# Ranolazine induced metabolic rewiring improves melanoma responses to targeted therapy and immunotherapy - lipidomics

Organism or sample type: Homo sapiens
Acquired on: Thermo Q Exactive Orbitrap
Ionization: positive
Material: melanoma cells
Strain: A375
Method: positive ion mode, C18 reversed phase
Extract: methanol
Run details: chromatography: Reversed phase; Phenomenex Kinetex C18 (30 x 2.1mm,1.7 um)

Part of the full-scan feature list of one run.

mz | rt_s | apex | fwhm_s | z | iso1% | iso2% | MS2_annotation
728.604 | 173 | 8.5e5 | 5 | - | - | - |
894.668 | 173 | 7.9e5 | 11 | 1 | 49 | - |
577.518 | 173 | 5.5e5 | 11 | 1 | 47 | - |
806.636 | 173 | 5.4e5 | 12 | 1 | 64 | - |
782.602 | 173 | 5.0e5 | 19 | - | - | - |
768.553 | 175 | 3.9e7 | 5 | 1 | 47 | 14 |
744.554 | 175 | 2.2e7 | 9 | 1 | 46 | - |
774.600 | 175 | 2.1e7 | 9 | 1 | 50 | - |
794.568 | 175 | 8.9e6 | 9 | 1 | 48 | - | C45H81NO8P+
720.589 | 175 | 7.4e6 | 6 | 1 | 50 | 10 | PC O-32:0, C40H82NO7P [M+H]+
744.589 | 175 | 5.8e6 | 10 | 1 | 45 | - |
738.543 | 175 | 2.6e6 | 9 | 1 | 54 | 14 |
832.653 | 175 | 1.3e6 | 10 | 1 | 48 | - |
520.509 | 175 | 1.1e6 | 4 | 1 | 32 | - | Cer 34:1;O2, C34H67NO3 [M+H-H2O]+
627.534 | 175 | 9.8e5 | 9 | 1 | 37 | - |
538.519 | 175 | 9.7e5 | 5 | 1 | 44 | - | Cer 34:1;O2, C34H67NO3 [M+H]+
603.534 | 175 | 8.7e5 | 9 | 1 | 36 | - |
797.653 | 175 | 5.1e5 | 4 | - | - | - |
746.605 | 176 | 1.4e7 | 9 | 1 | 46 | - |
794.605 | 176 | 6.8e6 | 11 | 1 | 50 | - | PC O-38:5, C46H84NO7P [M+H]+
800.615 | 176 | 5.4e6 | 9 | 1 | 52 | - |
759.636 | 176 | 2.0e6 | 9 | 1 | 64 | - |
764.558 | 176 | 1.7e6 | 7 | 1 | 54 | - |
184.073 | 176 | 1.7e6 | 27 | 1 | 7 | - | C5H15NO4P+
676.528 | 176 | 1.6e6 | 5 | 1 | 39 | 15 |
770.604 | 176 | 1.4e6 | 11 | 1 | 51 | - |
818.604 | 176 | 1.2e6 | 11 | 1 | 55 | - |
850.634 | 176 | 4.9e5 | 21 | 1 | 82 | - |
762.598 | 177 | 7.5e7 | 6 | 1 | 43 | 11 |
776.558 | 177 | 7.9e6 | 7 | 1 | 51 | - |
702.543 | 177 | 5.8e6 | 9 | 1 | 40 | - |
838.630 | 177 | 5.8e6 | 10 | 1 | 57 | - |
785.652 | 177 | 4.3e6 | 9 | 1 | 50 | - |
820.652 | 177 | 3.7e6 | 9 | 1 | 45 | - |
796.619 | 177 | 2.7e6 | 9 | 1 | 43 | - |
820.619 | 177 | 1.6e6 | 9 | 1 | 65 | - |
970.718 | 177 | 1.0e6 | 6 | 1 | 56 | - |
732.587 | 177 | 9.4e5 | 14 | 1 | 48 | - |
773.624 | 177 | 6.5e5 | 10 | - | - | - |
944.702 | 177 | 5.2e5 | 9 | 1 | 80 | - |
896.681 | 177 | 4.2e5 | 10 | 1 | 39 | - |
879.712 | 177 | 3.9e5 | 9 | - | - | - |
888.645 | 177 | 3.7e5 | 10 | 1 | 49 | - |
788.615 | 178 | 6.1e7 | 6 | 1 | 47 | 12 | PC 36:1, C44H86NO8P [M+H]+
752.559 | 178 | 1.7e7 | 9 | 1 | 49 | 12 |
811.667 | 178 | 1.0e7 | 6 | 1 | 51 | - |
778.574 | 178 | 9.1e6 | 9 | 1 | 49 | - |
814.631 | 178 | 8.1e6 | 5 | 1 | 50 | - | PC 38:2, C46H88NO8P [M+H]+
537.535 | 178 | 6.9e6 | 6 | 1 | 36 | 7 |
846.668 | 178 | 4.4e6 | 6 | 1 | 46 | 11 |
595.588 | 178 | 3.1e6 | 7 | 1 | 39 | 7 |
864.647 | 178 | 2.8e6 | 7 | 1 | 58 | - | PC 42:5, C50H90NO8P [M+H]+
728.558 | 178 | 1.9e6 | 6 | 1 | 45 | - |
1108.772 | 178 | 7.7e5 | 5 | 1 | 50 | - |
826.631 | 178 | 6.9e5 | 9 | 1 | 43 | - |
905.731 | 178 | 5.4e5 | 6 | 1 | 44 | - |
624.641 | 178 | 3.7e5 | 6 | - | - | - |
746.569 | 180 | 2.7e7 | 6 | 1 | 45 | - |
796.583 | 180 | 5.1e6 | 9 | 1 | 50 | - |
776.613 | 180 | 3.9e6 | 7 | 1 | 48 | 7 |
1134.788 | 180 | 1.6e6 | 6 | 1 | 70 | - |
773.653 | 180 | 1.1e6 | 4 | - | - | - |
958.719 | 180 | 5.9e5 | 6 | - | - | - |
606.553 | 180 | 4.9e5 | 4 | - | - | - |
872.685 | 180 | 4.5e5 | 5 | - | - | - |
852.654 | 180 | 4.4e5 | 11 | 1 | 61 | - |
799.668 | 181 | 4.4e6 | 5 | 1 | 51 | - | SM 41:2;O2, C46H91N2O6P [M+H]+
802.631 | 181 | 2.4e6 | 4 | 1 | 45 | - | PC 37:1, C45H88NO8P [M+H]+
840.644 | 181 | 1.6e6 | 9 | 1 | 47 | - |
822.636 | 181 | 1.0e6 | 11 | 1 | 57 | - |
808.665 | 181 | 6.9e5 | 9 | - | - | - |
660.578 | 181 | 6.2e5 | 5 | - | - | - | C38H78NO7+
548.540 | 181 | 5.2e5 | 6 | - | - | - |
972.734 | 182 | 5.7e6 | 8 | 1 | 69 | - |
946.719 | 182 | 3.8e6 | 5 | 1 | 55 | 20 |
748.620 | 182 | 3.6e6 | 5 | 1 | 48 | - |
704.557 | 182 | 2.1e6 | 6 | 1 | 41 | - |
772.621 | 182 | 1.6e6 | 12 | - | - | - |
866.664 | 182 | 1.6e6 | 8 | 1 | 64 | - |
584.525 | 182 | 7.5e5 | 5 | - | - | - | C35H66O5 [M+NH4]+
634.540 | 182 | 5.3e5 | 8 | 1 | 50 | - |
954.723 | 182 | 5.2e5 | 8 | 1 | 55 | - |
813.684 | 183 | 3.1e7 | 6 | 1 | 53 | - | SM 42:2;O2, C47H93N2O6P [M+H]+
721.507 | 183 | 1.3e7 | 5 | 1 | 48 | 14 |
787.668 | 183 | 1.1e7 | 5 | 1 | 48 | 12 |
663.454 | 183 | 1.1e7 | 8 | 1 | 44 | 11 | C42H64O4P+
780.590 | 183 | 2.8e6 | 9 | 1 | 48 | - |
680.480 | 183 | 2.6e6 | 5 | 1 | 45 | - |
730.574 | 183 | 2.0e6 | 9 | 1 | 46 | - |
791.630 | 183 | 2.0e6 | 10 | - | - | - |
610.541 | 183 | 1.2e6 | 9 | 1 | 41 | - |
660.556 | 183 | 1.1e6 | 5 | 1 | 42 | - |
796.666 | 183 | 5.2e5 | 6 | - | - | - |
835.667 | 183 | 4.5e5 | 10 | - | - | - |
804.589 | 183 | 3.9e5 | 13 | 1 | 73 | - |
565.567 | 185 | 7.5e6 | 5 | 1 | 38 | - |
623.620 | 185 | 4.4e6 | 5 | 1 | 38 | - |
816.645 | 185 | 2.3e6 | 8 | 1 | 49 | - | PC 38:1, C46H90NO8P [M+H]+
1136.802 | 185 | 1.8e6 | 6 | 1 | 55 | 24 |
960.734 | 185 | 1.1e6 | 8 | 1 | 60 | 18 | C53H101NO13 [M+H]+
636.557 | 185 | 8.2e5 | 6 | 1 | 52 | - |
806.605 | 185 | 7.9e5 | 10 | 1 | 46 | - |
824.652 | 185 | 7.6e5 | 9 | 1 | 52 | - | PC O-40:4, C48H90NO7P [M+H]+
892.680 | 185 | 5.8e5 | 8 | 1 | 54 | - | PC 44:5, C52H94NO8P [M+H]+
839.699 | 185 | 5.6e5 | 5 | 1 | 42 | - |
850.668 | 185 | 4.5e5 | 10 | - | - | - | PC O-42:5, C50H92NO7P [M+H]+
986.750 | 185 | 4.1e5 | 6 | 1 | 68 | - |
810.682 | 186 | 5.6e6 | 6 | - | - | - | HexCer 42:2;O2, C48H91NO8 [M+H]+
784.666 | 186 | 3.6e6 | 6 | - | - | - |
801.684 | 186 | 3.5e6 | 6 | 1 | 52 | 14 |
827.700 | 186 | 1.1e6 | 8 | 1 | 55 | - |
792.672 | 186 | 1.1e6 | 8 | 1 | 59 | - |
842.664 | 186 | 1.1e6 | 6 | 1 | 52 | - | PC 40:2, C48H92NO8P [M+H]+
652.673 | 186 | 9.0e5 | 9 | - | - | - |
653.571 | 186 | 6.3e5 | 5 | - | - | - |
767.658 | 186 | 4.9e5 | 4 | - | - | - |
974.749 | 187 | 7.2e6 | 6 | 1 | 60 | 21 | C54H104NO13+
551.504 | 187 | 5.1e6 | 6 | 1 | 38 | 7 | C35H67O4+
586.541 | 187 | 3.8e6 | 5 | 1 | 38 | 9 | DG 32:0, C35H68O5 [M+NH4]+
688.609 | 187 | 9.2e5 | 5 | 1 | 50 | - | C40H82NO7+
956.739 | 187 | 5.5e5 | 8 | 1 | 54 | - |
868.679 | 187 | 4.9e5 | 6 | 1 | 61 | - |
264.268 | 187 | 4.5e5 | 16 | 1 | 24 | - |
1000.766 | 187 | 3.8e5 | 8 | 1 | 65 | - |
686.572 | 187 | 3.8e5 | 8 | 1 | 52 | - |
996.732 | 187 | 3.8e5 | 6 | 1 | 53 | - |
662.572 | 188 | 4.5e6 | 6 | 1 | 45 | 11 |
612.557 | 188 | 3.9e6 | 5 | 1 | 43 | - |
638.572 | 188 | 2.7e6 | 6 | 1 | 42 | - |
798.682 | 188 | 1.3e6 | 6 | - | - | - |
339.290 | 188 | 9.0e5 | 11 | 1 | 20 | - | C21H39O3+
688.587 | 188 | 6.8e5 | 5 | 1 | 41 | - |
620.598 | 188 | 4.3e5 | 6 | 1 | 48 | - |
824.697 | 188 | 4.2e5 | 4 | - | - | - |
645.545 | 188 | 3.8e5 | 8 | - | - | - |
815.699 | 190 | 1.4e7 | 5 | 1 | 52 | 13 | SM 42:1;O2, C47H95N2O6P [M+H]+
646.614 | 190 | 1.3e6 | 6 | - | - | - | Cer 42:3;O2, C42H79NO3 [M+H]+
844.680 | 190 | 7.5e5 | 5 | 1 | 46 | - | PC 40:1, C48H94NO8P [M+H]+
841.715 | 190 | 6.5e5 | 6 | 1 | 60 | - | SM 44:2;O2, C49H97N2O6P [M+H]+
852.684 | 190 | 5.1e5 | 6 | 1 | 54 | - | PC O-42:4, C50H94NO7P [M+H]+
808.621 | 190 | 4.8e5 | 9 | 1 | 46 | - |
812.698 | 191 | 8.6e6 | 6 | - | - | - |
794.687 | 191 | 1.8e6 | 6 | 1 | 51 | 16 |
593.599 | 191 | 1.4e6 | 4 | 1 | 40 | - |
573.489 | 191 | 8.9e5 | 8 | 1 | 40 | - |
828.649 | 191 | 6.5e5 | 6 | 1 | 48 | - | C47H91NO8P+
634.614 | 191 | 5.9e5 | 6 | 1 | 45 | - |
626.572 | 191 | 5.4e5 | 5 | 1 | 38 | - |
829.717 | 191 | 5.1e5 | 5 | - | - | - |
834.679 | 191 | 4.4e5 | 4 | - | - | - |
1416.992 | 191 | 3.9e5 | 5 | - | - | - |
616.604 | 191 | 3.6e5 | 4 | - | - | - |
579.535 | 192 | 2.1e7 | 5 | 1 | 41 | 9 |
614.572 | 192 | 1.8e7 | 5 | 1 | 40 | 9 | DG 34:0, C37H72O5 [M+NH4]+
313.274 | 192 | 3.9e6 | 6 | 1 | 21 | - | C19H37O3+
619.528 | 192 | 1.1e6 | 4 | 1 | 39 | - |
597.546 | 192 | 9.5e5 | 4 | - | - | - |
599.504 | 192 | 8.9e5 | 8 | 1 | 42 | - |
1469.022 | 192 | 8.2e5 | 5 | 1 | 88 | - |
1443.007 | 192 | 8.1e5 | 5 | 1 | 86 | - |
655.599 | 192 | 5.7e5 | 5 | - | - | - | C39H79N2O5+
690.603 | 192 | 4.1e5 | 5 | 1 | 50 | - |
648.629 | 193 | 5.6e6 | 5 | 1 | 45 | - |
630.619 | 193 | 3.1e6 | 5 | 1 | 46 | - |
601.520 | 193 | 2.8e6 | 8 | 1 | 42 | - |
640.588 | 193 | 1.8e6 | 5 | - | - | - | DG 36:1, C39H74O5 [M+NH4]+
622.614 | 193 | 1.6e6 | 5 | - | - | - | Cer 40:1;O2, C40H79NO3 [M+H]+
1445.021 | 193 | 1.2e6 | 6 | 1 | 86 | 81 |
1471.036 | 193 | 1.1e6 | 6 | 1 | 74 | 61 |
604.603 | 193 | 1.0e6 | 5 | 1 | 40 | - |
804.684 | 193 | 8.7e5 | 5 | 1 | 51 | - | PC O-38:0, C46H94NO7P [M+H]+
706.683 | 193 | 7.7e5 | 4 | 1 | 45 | - |
1427.993 | 193 | 4.9e5 | 9 | 1 | 87 | 82 |
1454.008 | 193 | 4.7e5 | 9 | 1 | 81 | - |
1419.006 | 193 | 4.7e5 | 8 | - | - | - |
575.504 | 195 | 1.6e6 | 9 | 1 | 41 | - |
549.488 | 195 | 1.1e6 | 8 | 1 | 40 | - | C35H66O5 [M+H-H2O]+
1395.008 | 195 | 7.6e5 | 6 | 1 | 78 | 54 |
1421.023 | 196 | 8.9e5 | 6 | 1 | 83 | - |
636.630 | 196 | 6.7e5 | 6 | 1 | 48 | - | Cer 41:1;O2, C41H81NO3 [M+H]+
830.663 | 196 | 5.3e5 | 5 | - | - | - |
618.619 | 196 | 4.0e5 | 8 | - | - | - | Cer 41:1;O2, C41H81NO3 [M+H-H2O]+
1403.997 | 196 | 3.8e5 | 5 | - | - | - |
607.566 | 197 | 1.6e7 | 6 | 1 | 42 | 9 | C39H75O4+
642.603 | 197 | 1.4e7 | 5 | 1 | 44 | 10 |
650.645 | 197 | 5.4e6 | 5 | 1 | 47 | 11 |
341.305 | 197 | 5.3e6 | 9 | 1 | 23 | 2 |
632.634 | 197 | 3.4e6 | 6 | 1 | 45 | 20 |
1406.011 | 197 | 1.9e6 | 5 | 1 | 82 | 37 |
708.698 | 197 | 7.3e5 | 5 | - | - | - |
683.630 | 197 | 5.7e5 | 4 | - | - | - |
625.577 | 197 | 5.5e5 | 4 | - | - | - |
647.559 | 197 | 5.1e5 | 4 | 1 | 52 | - |
563.504 | 197 | 4.7e5 | 8 | 1 | 44 | - |
577.520 | 199 | 1.1e7 | 6 | 1 | 41 | - | C37H69O4+
1423.038 | 199 | 4.3e6 | 5 | 1 | 84 | 39 |
603.535 | 199 | 4.1e6 | 6 | 1 | 44 | - | C39H71O4+
1449.053 | 199 | 3.0e6 | 5 | 1 | 83 | 60 |
1432.026 | 199 | 1.2e6 | 5 | 1 | 88 | 63 |
1475.067 | 199 | 7.9e5 | 6 | 1 | 84 | 65 |
591.536 | 199 | 5.1e5 | 8 | 1 | 38 | - |
1437.052 | 199 | 4.9e5 | 8 | 1 | 76 | - |
605.551 | 201 | 1.8e6 | 8 | 1 | 41 | - |
670.635 | 201 | 4.7e5 | 5 | - | - | - |
882.731 | 204 | 9.7e5 | 7 | 1 | 62 | - |
383.331 | 204 | 4.6e5 | 19 | 1 | 30 | - |
367.336 | 205 | 1.9e6 | 16 | 1 | 30 | - |
916.739 | 208 | 5.7e5 | 8 | 1 | 62 | - |
866.724 | 208 | 5.7e5 | 6 | 1 | 60 | - | C55H96NO6+
880.716 | 209 | 2.6e6 | 5 | 1 | 66 | - |
942.754 | 209 | 1.5e6 | 6 | 1 | 67 | - |
892.739 | 209 | 1.4e6 | 6 | 1 | 63 | - |
842.723 | 209 | 1.1e6 | 6 | 1 | 61 | - |
792.708 | 209 | 5.4e5 | 5 | 1 | 55 | - |
863.691 | 209 | 5.3e5 | 5 | 1 | 75 | - |
992.771 | 209 | 4.7e5 | 6 | 1 | 77 | - | C63H103NNaO6+
1018.786 | 209 | 4.2e5 | 6 | 1 | 76 | - |
894.754 | 210 | 8.9e6 | 6 | 1 | 63 | - |
944.769 | 210 | 6.7e6 | 6 | 1 | 67 | - | C61H98O6 [M+NH4]+
868.739 | 210 | 3.8e6 | 6 | 1 | 60 | - |
918.754 | 210 | 3.0e6 | 5 | 1 | 65 | - |
968.770 | 210 | 2.6e6 | 6 | 1 | 71 | - |
994.785 | 210 | 2.0e6 | 5 | 1 | 74 | - |
818.723 | 210 | 1.1e6 | 6 | 1 | 58 | - |
932.770 | 210 | 9.0e5 | 5 | 1 | 73 | - | C60H102NO6+
1020.800 | 210 | 8.9e5 | 5 | 1 | 75 | - |
906.754 | 210 | 7.4e5 | 6 | 1 | 66 | - |
856.739 | 210 | 6.9e5 | 5 | - | - | - |
1046.815 | 210 | 6.2e5 | 6 | 1 | 70 | - |
806.723 | 210 | 5.6e5 | 5 | 1 | 47 | - |
956.770 | 210 | 4.4e5 | 5 | 1 | 64 | - |
946.784 | 212 | 1.6e7 | 6 | 1 | 67 | - |
920.769 | 212 | 1.3e7 | 5 | 1 | 64 | - |
870.753 | 212 | 1.1e7 | 5 | 1 | 59 | - |
970.785 | 212 | 7.9e6 | 5 | 1 | 70 | - |
820.738 | 212 | 6.3e6 | 5 | 1 | 52 | - |
996.800 | 212 | 4.9e6 | 5 | 1 | 71 | - |
908.769 | 212 | 3.4e6 | 5 | 1 | 65 | - |
844.738 | 212 | 3.1e6 | 5 | 1 | 62 | - |
794.723 | 212 | 2.3e6 | 5 | 1 | 57 | - |
1022.815 | 212 | 1.4e6 | 5 | 1 | 65 | - |
883.759 | 212 | 1.2e6 | 4 | - | - | - |
832.738 | 212 | 9.7e5 | 5 | 1 | 50 | - | TG 49:3, C52H94O6 [M+NH4]+
958.785 | 212 | 9.4e5 | 5 | 1 | 77 | - |
984.800 | 212 | 9.4e5 | 4 | 1 | 86 | - |
1048.831 | 212 | 7.0e5 | 5 | 1 | 74 | - |
1011.813 | 212 | 4.1e5 | 5 | - | - | - |
922.784 | 213 | 3.2e7 | 6 | 1 | 63 | - |
896.769 | 213 | 2.1e7 | 5 | 1 | 64 | - |
872.769 | 213 | 1.4e7 | 6 | 1 | 60 | - |
972.799 | 213 | 1.2e7 | 5 | 1 | 67 | - |
688.602 | 213 | 1.1e7 | 5 | 1 | 53 | - | CE 20:5, C47H74O2 [M+NH4]+
846.754 | 213 | 9.8e6 | 5 | 1 | 61 | - | TG 50:3, C53H96O6 [M+NH4]+
998.815 | 213 | 7.5e6 | 5 | 1 | 73 | - | C65H108NO6+
884.769 | 213 | 3.9e6 | 6 | 1 | 66 | - | C56H102NO6+
834.754 | 213 | 3.9e6 | 4 | 1 | 51 | - |
934.785 | 213 | 2.7e6 | 5 | 1 | 64 | - |
960.799 | 213 | 1.8e6 | 5 | 1 | 74 | - |
1024.830 | 213 | 1.8e6 | 6 | 1 | 65 | - |
858.754 | 213 | 1.5e6 | 5 | 1 | 68 | - |
808.738 | 213 | 1.3e6 | 5 | 1 | 56 | - |
986.814 | 213 | 1.1e6 | 6 | 1 | 94 | - |
1013.828 | 213 | 6.1e5 | 5 | - | - | - |
898.784 | 214 | 3.0e7 | 4 | 1 | 61 | - |
714.618 | 214 | 2.4e7 | 5 | 1 | 55 | - | CE 22:6, C49H76O2 [M+NH4]+
948.800 | 214 | 1.9e7 | 6 | 1 | 65 | - |
974.814 | 214 | 1.1e7 | 5 | 1 | 64 | - | C61H109NNaO6+
822.753 | 214 | 8.1e6 | 6 | 1 | 58 | 20 | TG 48:1, C51H96O6 [M+NH4]+
1000.830 | 214 | 6.8e6 | 6 | 1 | 66 | - |
910.784 | 214 | 5.7e6 | 5 | - | - | - |
936.800 | 214 | 4.3e6 | 5 | 1 | 73 | - |
886.784 | 214 | 4.0e6 | 5 | 1 | 67 | - |
860.769 | 214 | 3.8e6 | 5 | 1 | 66 | - | TG 51:3, C54H98O6 [M+NH4]+
963.815 | 214 | 1.6e6 | 6 | - | - | - |
575.503 | 214 | 1.2e6 | 7 | 1 | 43 | - |
796.737 | 214 | 1.1e6 | 5 | 1 | 49 | - | TG 46:0, C49H94O6 [M+NH4]+
989.830 | 214 | 1.1e6 | 6 | 1 | 70 | - |
549.488 | 214 | 1.0e6 | 7 | 1 | 48 | - | C35H66O5 [M+H-H2O]+
764.574 | 214 | 6.5e5 | 18 | - | - | - |
1015.845 | 214 | 5.3e5 | 6 | - | - | - |
625.519 | 214 | 4.3e5 | 7 | 1 | 37 | - |
369.351 | 215 | 5.4e7 | 11 | 1 | 30 | 4 | C27H45+
924.799 | 215 | 3.8e7 | 6 | 1 | 61 | - | TG 56:6, C59H102O6 [M+NH4]+
716.633 | 215 | 3.5e7 | 4 | 1 | 54 | - |
900.799 | 215 | 2.4e7 | 6 | 1 | 61 | - |
848.769 | 215 | 2.1e7 | 5 | 1 | 60 | - |
875.788 | 215 | 1.6e7 | 5 | - | - | - |
951.819 | 215 | 1.6e7 | 5 | - | - | - |
690.618 | 215 | 1.5e7 | 5 | 1 | 50 | - |
862.785 | 215 | 8.8e6 | 5 | 1 | 60 | - |
976.830 | 215 | 8.1e6 | 6 | 1 | 64 | - |
912.800 | 215 | 6.2e6 | 4 | 1 | 57 | - | C56H107NNaO6+
938.815 | 215 | 6.0e6 | 9 | 1 | 71 | - | C60H104O6 [M+NH4]+
1002.845 | 215 | 5.0e6 | 6 | 1 | 59 | - | C65H112NO6+
836.769 | 215 | 4.0e6 | 5 | 1 | 56 | 15 | TG 49:1, C52H98O6 [M+NH4]+
742.649 | 215 | 2.1e6 | 5 | - | - | - | CE 24:6, C51H80O2 [M+NH4]+
965.831 | 215 | 2.0e6 | 6 | - | - | - |
1026.846 | 215 | 1.9e6 | 5 | 1 | 61 | - |
601.519 | 215 | 8.1e5 | 7 | 1 | 44 | - | C39H69O4+
944.862 | 215 | 6.9e5 | 10 | - | - | - |
243.211 | 215 | 5.5e5 | 11 | - | - | - | C18H27+
1052.861 | 215 | 5.5e5 | 6 | 1 | 89 | - |
1014.845 | 215 | 4.1e5 | 7 | - | - | - |
699.606 | 215 | 4.0e5 | 4 | - | - | - |
876.800 | 216 | 3.6e7 | 6 | 1 | 59 | - |
926.815 | 216 | 2.7e7 | 4 | 1 | 61 | - |
953.835 | 216 | 1.3e7 | 6 | 1 | 77 | - |
851.788 | 216 | 9.6e6 | 6 | 1 | 30 | 7 |
978.845 | 216 | 5.8e6 | 6 | 1 | 63 | - | C63H112NO6+
889.803 | 216 | 3.8e6 | 5 | - | - | - |
914.814 | 216 | 3.5e6 | 6 | 1 | 74 | - |
577.519 | 216 | 2.7e6 | 7 | 1 | 37 | - |
1028.861 | 216 | 1.9e6 | 5 | 1 | 71 | - |
603.535 | 216 | 1.8e6 | 7 | 1 | 38 | - |
666.618 | 216 | 1.8e6 | 5 | - | - | - |
693.636 | 216 | 1.6e6 | 6 | - | - | - |
551.504 | 216 | 8.5e5 | 7 | 1 | 35 | - |
991.845 | 216 | 8.2e5 | 6 | - | - | - |
946.879 | 216 | 7.7e5 | 11 | 1 | 48 | 32 |
1054.877 | 216 | 6.3e5 | 6 | 1 | 61 | - |
1017.865 | 216 | 4.0e5 | 7 | 1 | 78 | - |
903.819 | 218 | 1.4e7 | 5 | - | - | - |
744.665 | 218 | 1.3e7 | 5 | 1 | 56 | - |
890.816 | 218 | 6.7e6 | 9 | 1 | 63 | 22 | TG 53:2, C56H104O6 [M+NH4]+
1004.862 | 218 | 3.1e6 | 7 | 1 | 55 | - |
720.658 | 218 | 2.5e6 | 6 | - | - | - |
941.834 | 218 | 2.4e6 | 7 | 1 | 57 | - |
917.832 | 218 | 2.2e6 | 6 | - | - | - |
966.847 | 218 | 1.9e6 | 7 | 1 | 80 | - |
1030.877 | 218 | 1.9e6 | 5 | 1 | 59 | - |
993.861 | 218 | 7.0e5 | 6 | 1 | 100 | - |
1056.893 | 218 | 5.4e5 | 5 | - | - | - |
369.342 | 218 | 5.4e5 | 11 | 1 | 28 | - |
147.117 | 218 | 5.3e5 | 12 | - | - | - |
175.148 | 218 | 4.2e5 | 12 | - | - | - | C13H19+
287.273 | 218 | 4.0e5 | 11 | - | - | - | C21H35+
904.830 | 219 | 1.3e7 | 6 | 1 | 61 | 20 | TG 54:2, C57H106O6 [M+NH4]+
980.861 | 219 | 4.2e6 | 6 | 1 | 62 | - |
931.850 | 219 | 2.5e6 | 6 | 1 | 71 | - |
605.550 | 219 | 7.5e5 | 7 | 1 | 46 | - |
161.132 | 219 | 6.3e5 | 11 | - | - | - | C12H17+
579.535 | 219 | 4.7e5 | 7 | 1 | 47 | - |
995.879 | 219 | 4.5e5 | 9 | 1 | 87 | - |
695.653 | 219 | 4.0e5 | 5 | 1 | 43 | - |
155.154 | 219 | 3.7e5 | 107 | - | - | - |
746.680 | 220 | 9.7e6 | 5 | 1 | 53 | 19 | CE 24:4, C51H84O2 [M+NH4]+
772.696 | 220 | 2.6e6 | 5 | 1 | 55 | - |
1008.893 | 220 | 1.5e6 | 6 | 1 | 59 | - |
918.847 | 220 | 1.2e6 | 9 | 1 | 84 | 28 | C58H112NO6+
945.863 | 220 | 5.0e5 | 10 | - | - | - |
1058.908 | 220 | 3.7e5 | 5 | 1 | 83 | - |
1034.908 | 221 | 6.5e5 | 9 | 1 | 67 | - |
774.712 | 223 | 3.8e6 | 5 | 1 | 60 | 23 |
986.908 | 223 | 7.3e5 | 5 | 1 | 51 | - |
358.202 | 223 | 6.0e5 | 101 | - | - | - | C21H24O4 [M+NH4]+
338.342 | 223 | 4.7e5 | 101 | 1 | 26 | - | FA 22:1 amide, C22H43NO [M+H]+
169.086 | 227 | 4.0e5 | 108 | - | - | - |
130.159 | 241 | 1.4e6 | 105 | - | - | - | C8H20N+
369.352 | 259 | 4.0e5 | 7 | 1 | 30 | - |
376.212 | 283 | 7.2e5 | 70 | - | - | - | Bisphenol A (2,3-dihydroxypropyl) glycidyl ether, C21H26O5 [M+NH4]+
209.118 | 283 | 6.3e5 | 97 | - | - | - | C12H17O3+
394.223 | 284 | 9.5e5 | 68 | 1 | 22 | - |
146.154 | 287 | 1.2e6 | 116 | 1 | 9 | - | C8H20NO+
132.139 | 288 | 1.3e7 | 39 | 1 | 0 | - | C7H18NO+
249.254 | 288 | 6.3e6 | 9 | 1 | 14 | 1 |
263.270 | 288 | 2.5e6 | 9 | 1 | 15 | - |
133.142 | 288 | 1.0e6 | 39 | 1 | 3 | - |
235.238 | 289 | 5.7e6 | 9 | 1 | 13 | 1 |
221.223 | 289 | 1.2e6 | 8 | 1 | 12 | - |
